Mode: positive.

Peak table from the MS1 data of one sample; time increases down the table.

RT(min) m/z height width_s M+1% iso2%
4.87 1594.155 4.4e1 4 - -
4.87 414.041 2.1e1 5 - -
4.87 870.052 1.7e1 2 65 -
4.87 433.090 1.7e1 5 - -
4.88 1541.266 7.9e1 5 - -
4.88 1596.183 4.6e1 3 - -
4.88 813.096 3.6e1 3 - -
4.88 413.546 1.9e1 3 - -
4.88 1567.225 1.7e1 4 - -
4.89 827.063 3.2e1 6 - -
4.89 778.126 1.6e1 5 - -
4.90 625.129 6.4e1 5 - -
4.91 851.179 4.2e1 4 63 -
4.91 641.138 2.5e1 5 - -
4.92 463.093 6.7e1 3 - -
4.93 111.988 1.8e1 3 - -
4.94 433.055 3.6e1 3 - -
4.94 111.020 3.4e1 4 - -
4.95 115.969 1.4e1 5 - -
4.96 495.097 7.1e1 3 - -
4.96 579.126 6.4e1 3 - -
4.96 186.952 2.9e1 8 - -
4.96 219.099 1.7e1 4 - -
4.96 582.121 1.6e1 4 - -
4.97 355.103 8.3e1 4 - -
4.97 182.189 7.5e1 4 - -
4.98 141.959 3.6e1 9 - -
4.98 976.234 1.4e1 4 - -
5.00 690.152 2.9e1 3 - -
5.01 594.227 6.8e1 9 - -
5.01 189.089 3.4e1 3 - -
5.01 186.955 2.6e1 4 - -
5.02 569.777 6.6e1 3 - -
5.02 209.148 4.7e1 3 - -
5.02 141.962 3.4e1 21 - -
5.03 510.201 6.2e1 4 36 -
5.04 701.116 3.6e1 3 - -
5.04 661.129 3.0e1 3 - -
5.05 158.003 2.9e1 9 - -
5.06 331.069 5.4e1 5 - -
5.06 493.102 4.8e1 3 - -
5.06 102.020 1.9e1 6 - -
5.06 494.098 1.5e1 3 - -
5.07 130.969 5.5e1 19 - -
5.07 169.978 1.4e1 6 - -
5.08 689.150 3.1e1 4 - -
5.08 531.072 2.1e1 4 - -
5.08 110.020 1.3e1 13 - -
5.10 100.512 1.3e1 9 - -
5.11 177.054 3.9e1 2 - -
5.11 425.175 2.2e1 2 - -
5.11 130.015 1.8e1 7 - -
5.12 318.022 7.7e1 4 - -
5.12 838.675 2.0e1 3 - -
5.13 789.159 1.5e1 3 - -
5.13 133.106 1.4e1 3 - -
5.14 787.139 6.6e1 3 - -
5.15 186.957 3.1e1 10 - -
5.15 111.986 1.4e1 7 - -
5.17 639.140 8.2e1 4 - -
5.17 655.142 4.4e1 5 - -
5.17 111.022 3.3e1 9 - -
5.18 158.004 3.2e1 5 - -
5.18 641.153 1.4e1 4 - -
5.18 565.113 2.0e1 3 - -
5.18 656.126 1.4e1 3 - -
5.19 607.127 4.3e1 3 - -
5.19 601.127 4.3e1 4 - -
5.19 297.208 3.0e1 3 - -
5.20 503.155 7.0e1 4 - -
5.20 477.251 5.4e1 4 - -
5.21 130.970 5.7e1 48 - -
5.21 550.203 2.9e1 7 - -
5.22 339.100 2.2e1 6 - -
5.22 451.125 1.5e1 3 - -
5.23 416.242 4.6e1 3 - -
5.23 358.113 1.7e1 3 - -
5.23 247.970 1.9e1 4 - -
5.23 383.124 1.7e1 2 - -
5.24 105.038 3.4e1 3 - -
5.24 123.045 3.3e1 3 - -
5.26 843.088 2.4e1 4 - -
5.27 149.027 2.7e1 4 - -
5.27 787.149 1.6e1 3 - -
5.28 1351.198 6.1e1 3 - -
5.28 633.028 2.8e1 4 - -
5.29 588.038 7.4e1 4 - -
5.29 741.144 2.0e1 3 - -
5.29 1039.098 8.6e1 5 - -
5.29 592.006 5.4e1 5 - -
5.29 1530.137 5.3e1 3 - -
5.29 493.622 3.2e1 3 - -
5.29 1534.169 2.1e1 3 - -
5.30 522.215 5.8e1 4 - -
5.30 1009.131 4.9e1 4 - -
5.30 469.010 4.6e1 3 32 -
5.30 713.160 1.9e1 7 - -
5.30 546.001 1.3e1 5 - -
5.31 525.085 5.3e1 3 - -
5.31 589.033 3.3e1 5 - -
5.31 631.057 2.0e1 2 - -
5.31 565.114 2.0e1 5 - -
5.31 1033.162 1.8e1 3 - -
5.31 1000.172 1.4e1 3 - -
5.32 211.092 1.7e1 6 - -
5.32 772.162 1.6e1 4 - -
5.33 508.090 2.9e1 5 - -
5.34 861.112 2.8e1 3 - -
5.34 141.965 2.9e1 5 - -
5.35 133.103 7.2e1 3 - -
5.35 195.133 5.4e1 4 - -
5.35 209.149 2.9e1 3 - -
5.36 149.136 2.8e1 4 - -
5.36 801.134 2.3e1 4 - -
5.36 115.967 1.6e1 5 - -
5.37 130.011 1.4e1 11 - -
5.38 521.196 1.4e1 5 - -
5.39 837.188 2.2e1 3 - -
5.39 113.968 6.1e1 27 - -
5.39 836.206 4.6e1 2 - -
5.39 158.004 4.0e1 19 - -
5.40 835.192 6.8e1 3 - -
5.41 520.201 4.5e1 5 - -
5.41 141.957 3.0e1 7 - -
5.43 186.957 3.4e1 3 - -
5.43 449.081 1.8e1 5 - -
5.44 149.026 2.3e1 3 - -
5.45 772.173 1.6e1 3 - -
5.45 177.049 1.3e1 4 - -
5.46 491.090 5.7e1 4 - -
5.47 102.017 2.2e1 9 - -
5.48 112.966 1.3e1 5 - -
5.49 509.102 4.4e1 6 - -
5.49 741.151 3.0e1 4 - -
5.49 805.184 1.9e1 4 - -
5.49 211.088 1.5e1 5 - -
5.50 890.258 2.0e1 3 - -
5.50 773.200 4.9e1 3 - -
5.51 746.131 6.0e1 4 - -
5.51 771.144 4.8e1 3 - -
5.52 772.159 2.9e1 5 - -
5.53 714.136 3.5e1 3 - -
5.53 609.228 1.6e1 4 - -
5.54 285.157 4.4e1 5 - -
5.56 715.127 5.1e1 3 - -
5.56 803.163 2.0e1 4 - -
5.58 595.247 5.0e1 4 - -
5.59 111.982 1.5e1 3 - -
5.60 211.096 1.9e1 4 - -
5.61 169.984 1.7e1 5 - -
5.61 115.971 1.4e1 4 - -
5.63 128.954 5.0e1 56 - -
5.63 468.202 4.5e1 2 - -
5.63 130.009 2.2e1 22 - -
5.63 401.141 1.7e1 3 - -
5.64 660.143 8.3e1 4 - -
5.65 599.261 8.2e1 3 36 -
5.65 249.103 2.3e1 6 - -
5.68 112.020 2.8e1 35 - -
5.69 741.153 4.5e1 3 - -
5.69 112.958 1.4e1 5 - -
5.70 859.121 3.8e1 3 74 -
5.71 158.004 3.6e1 5 - -
5.71 637.130 1.9e1 2 - -
5.71 641.133 1.4e1 5 - -
5.72 711.138 4.5e1 3 - -
5.72 169.973 1.4e1 5 - -
5.73 579.095 8.5e1 4 - -
5.76 141.963 3.5e1 12 - -
5.76 186.953 3.4e1 22 - -
5.77 102.014 1.5e1 5 - -
5.78 331.063 7.5e1 5 - -
5.78 330.055 2.6e1 4 - -
5.81 186.957 4.1e1 19 - -
5.81 659.115 3.4e1 4 - -
5.83 219.097 5.2e1 4 - -
5.83 158.004 3.6e1 5 - -
5.83 110.021 1.9e1 27 - -
5.84 113.968 6.6e1 45 - -
5.85 493.108 2.1e1 8 - -
5.85 1125.693 1.8e1 3 - -
5.86 210.019 2.2e1 3 - -
5.89 139.038 6.3e1 5 - -
5.89 121.028 3.8e1 4 - -
5.90 237.947 5.2e1 4 - -
5.92 477.109 1.8e1 2 - -
5.93 358.124 4.9e1 3 - -
5.93 311.114 3.2e1 3 - -
5.93 527.118 3.2e1 4 - -
5.93 342.116 1.7e1 4 - -
5.94 341.119 4.4e1 4 - -
5.94 1280.913 2.5e1 4 - -
5.94 1491.312 1.6e1 6 - -
5.94 659.158 3.2e1 3 - -
5.95 1027.197 1.6e1 3 - -
5.98 158.002 3.5e1 9 - -
5.98 1490.930 1.7e1 5 - -
5.99 745.145 3.8e1 3 - -
6.00 1466.093 1.5e1 3 - -
6.00 145.931 1.5e1 10 - -
6.03 111.985 2.4e1 7 - -
6.03 102.019 2.1e1 23 - -
6.04 110.020 1.3e1 5 - -
6.05 631.119 6.9e1 4 - -
6.05 701.149 3.4e1 2 - -
6.05 775.147 7.3e1 4 - -
6.05 599.080 2.1e1 5 - -
6.08 713.108 1.4e1 3 - -
6.09 761.125 4.1e1 4 30 -
6.09 497.106 1.7e1 3 - -
6.09 182.970 1.3e1 5 - -
6.10 331.061 5.0e1 6 - -
6.11 671.149 7.4e1 4 - -
6.11 527.126 3.7e1 3 - -
6.11 493.097 1.9e1 5 - -
6.12 111.988 1.8e1 7 - -
6.13 509.110 2.4e1 5 - -
6.15 325.091 1.4e1 4 - -
6.15 169.976 1.4e1 8 - -
6.17 141.964 3.6e1 7 - -
6.17 158.001 3.5e1 7 - -
6.17 130.010 1.9e1 3 - -
6.22 154.990 1.5e1 4 - -
6.22 643.120 2.4e1 3 - -
6.23 659.144 5.8e1 3 35 -
6.24 1461.632 3.3e1 6 - -
6.24 171.994 1.6e1 3 - -
6.25 130.969 6.1e1 20 - -
6.26 111.990 2.9e1 5 - -
6.27 316.135 2.8e1 4 - -
6.28 331.065 4.4e1 6 - -
6.29 509.113 4.2e1 3 - -
6.29 287.046 4.2e1 4 - -
6.29 510.107 1.5e1 4 - -
6.29 115.970 1.4e1 9 - -
6.31 179.141 6.2e1 5 - -
6.31 527.114 1.3e1 4 - -
6.32 399.177 8.3e1 5 - -
6.33 481.282 4.7e1 4 - -
6.33 161.131 3.7e1 4 - -
6.33 613.106 3.6e1 4 - -
6.33 301.235 3.5e1 3 - -
6.33 158.003 2.8e1 4 - -
6.33 433.105 1.4e1 5 - -
6.33 847.172 2.1e1 5 - -
6.33 130.014 1.8e1 2 - -
6.34 110.021 1.6e1 5 - -
6.35 457.080 3.8e1 3 - -
6.35 475.098 2.5e1 3 - -
6.35 145.931 1.3e1 9 - -
6.38 128.954 5.9e1 22 - -
6.38 442.242 3.3e1 4 - -
6.38 478.112 2.8e1 4 - -
6.38 102.021 1.5e1 4 - -
6.40 979.201 1.5e1 4 - -
6.41 521.231 2.6e1 4 - -
6.41 605.240 2.4e1 4 - -
6.43 154.989 1.7e1 6 - -
6.44 141.961 3.7e1 6 - -
6.44 130.008 1.6e1 5 - -
6.44 112.018 2.6e1 11 - -
6.44 195.135 2.5e1 4 - -
6.45 169.971 1.5e1 4 - -
6.46 186.952 3.3e1 8 - -
6.46 111.985 2.6e1 4 - -
6.47 729.138 6.1e1 5 - -
6.48 128.952 4.6e1 10 - -
6.49 405.093 3.4e1 3 - -
6.49 112.961 1.4e1 5 - -
6.50 110.023 2.2e1 21 - -
6.52 186.955 4.2e1 9 - -
6.56 158.002 3.7e1 23 - -
6.58 186.961 4.2e1 4 - -
6.58 111.986 1.8e1 8 - -
6.58 154.992 1.7e1 4 - -
6.60 112.022 2.7e1 9 - -
6.60 1461.942 1.9e1 2 - -
6.60 102.018 1.8e1 6 - -
6.60 110.024 2.1e1 4 - -
6.60 130.009 2.1e1 12 - -
6.61 315.216 5.8e1 3 - -
6.61 128.956 5.3e1 13 - -
6.61 141.963 4.1e1 5 - -
6.62 549.265 6.1e1 5 - -
6.62 800.218 2.5e1 4 - -
6.62 110.019 1.7e1 11 - -
6.63 130.969 6.7e1 37 - -
6.66 145.932 1.5e1 8 - -
6.68 102.016 2.1e1 8 - -
6.71 114.973 1.5e1 5 - -
6.72 112.960 1.7e1 6 - -
6.72 317.233 1.4e1 4 - -
6.76 159.965 1.6e1 5 - -
6.78 128.953 5.0e1 6 - -
6.78 186.954 4.9e1 11 - -
6.79 130.014 1.6e1 3 - -
6.79 171.994 1.5e1 6 - -
6.82 112.019 3.4e1 15 - -
6.83 113.968 6.2e1 26 - -
6.84 158.006 3.4e1 6 - -
6.86 102.019 1.5e1 9 - -
6.87 186.950 3.0e1 6 - -
6.87 112.962 1.9e1 6 - -
6.91 169.979 1.6e1 7 - -
6.91 159.964 1.4e1 9 - -
6.92 139.991 1.3e1 4 - -
6.92 156.969 1.3e1 6 - -
6.93 130.972 5.6e1 5 - -
6.93 158.003 3.6e1 8 - -
6.93 130.009 2.2e1 7 - -
6.94 111.524 1.8e1 5 - -
6.96 171.990 1.7e1 7 - -
6.96 100.513 1.5e1 10 - -
6.98 111.990 2.2e1 6 - -
6.98 791.154 1.3e1 3 - -
6.98 141.961 4.2e1 11 - -
6.98 563.245 1.5e1 3 - -
6.98 315.212 1.4e1 6 - -
6.99 821.153 2.1e1 5 - -
7.01 558.133 2.6e1 4 - -
7.02 112.018 3.3e1 10 - -
7.02 329.054 2.0e1 4 - -
7.03 130.011 1.9e1 8 - -
7.04 112.962 1.3e1 9 - -
7.05 115.967 1.8e1 8 - -
7.06 839.162 2.2e1 3 - -
7.06 840.179 1.6e1 5 - -
7.08 330.058 5.3e1 5 - -
7.09 139.986 1.7e1 4 - -
7.09 156.964 1.4e1 3 - -
7.09 111.987 2.3e1 26 - -
7.09 154.989 1.7e1 8 - -
7.10 110.022 2.2e1 29 - -
7.11 128.955 5.9e1 20 - -
7.11 549.096 3.3e1 3 - -
7.13 1464.017 1.8e1 4 - -
7.15 594.234 5.2e1 4 - -
7.15 179.142 1.9e1 4 - -
7.15 308.085 1.9e1 2 - -
7.15 125.096 1.5e1 4 - -
7.15 325.078 1.4e1 4 - -
7.15 363.164 1.4e1 4 - -
7.15 374.266 7.0e1 8 - -
7.15 133.103 6.0e1 4 - -
7.15 167.143 5.2e1 4 - -
7.15 469.301 4.6e1 3 - -
7.15 707.322 4.6e1 3 - -
7.15 265.207 3.1e1 4 - -
7.15 720.306 2.3e1 5 - -
7.15 119.088 2.1e1 2 - -
7.15 721.324 1.9e1 4 - -
7.15 375.275 1.8e1 4 - -
7.16 159.117 8.6e1 5 - -
7.16 360.255 7.3e1 5 - -
7.16 135.117 6.7e1 4 - -
7.16 692.308 6.4e1 3 - -
7.16 171.099 4.7e1 4 - -
7.16 239.174 4.5e1 5 - -
7.16 507.321 2.7e1 4 - -
7.16 1009.564 2.3e1 2 - -
7.16 1095.426 2.2e1 5 - -
7.16 658.414 1.5e1 2 - -
7.16 163.036 1.4e1 5 - -
7.16 664.359 1.3e1 3 - -
7.17 107.092 3.0e1 4 - -
7.17 386.127 2.4e1 4 - -
7.20 332.072 1.6e1 3 - -
7.20 366.120 1.4e1 5 - -
7.23 661.234 3.8e1 4 - -
7.25 130.971 6.0e1 9 - -
7.25 617.255 1.5e1 3 - -
7.26 112.018 3.8e1 5 - -
7.26 186.957 3.7e1 4 - -
7.26 139.990 1.6e1 5 - -
7.27 113.968 5.8e1 21 - -
7.27 659.089 5.5e1 4 - -
7.27 158.004 4.2e1 8 - -
7.28 110.022 2.2e1 6 - -
7.30 169.976 1.6e1 6 - -
7.31 331.063 3.9e1 3 - -
7.31 135.080 1.3e1 5 - -
7.34 141.961 4.5e1 10 - -
7.35 169.972 1.9e1 5 - -
7.35 102.019 1.8e1 8 - -
7.37 141.964 4.3e1 10 - -
7.37 1461.782 2.8e1 5 - -
7.38 226.172 3.8e1 3 - -
7.39 111.987 2.6e1 14 - -
7.40 1461.489 3.2e1 5 - -
7.40 127.036 1.3e1 6 - -
7.41 473.101 2.9e1 5 - -
7.42 111.022 7.4e1 24 - -
7.43 111.985 1.9e1 3 - -
7.43 102.019 1.5e1 4 - -
7.44 158.002 3.2e1 7 - -
7.45 130.969 5.5e1 17 - -
7.46 128.954 5.8e1 22 - -
7.47 114.976 1.6e1 4 - -
7.48 110.020 2.4e1 9 - -
7.48 186.955 4.8e1 10 - -
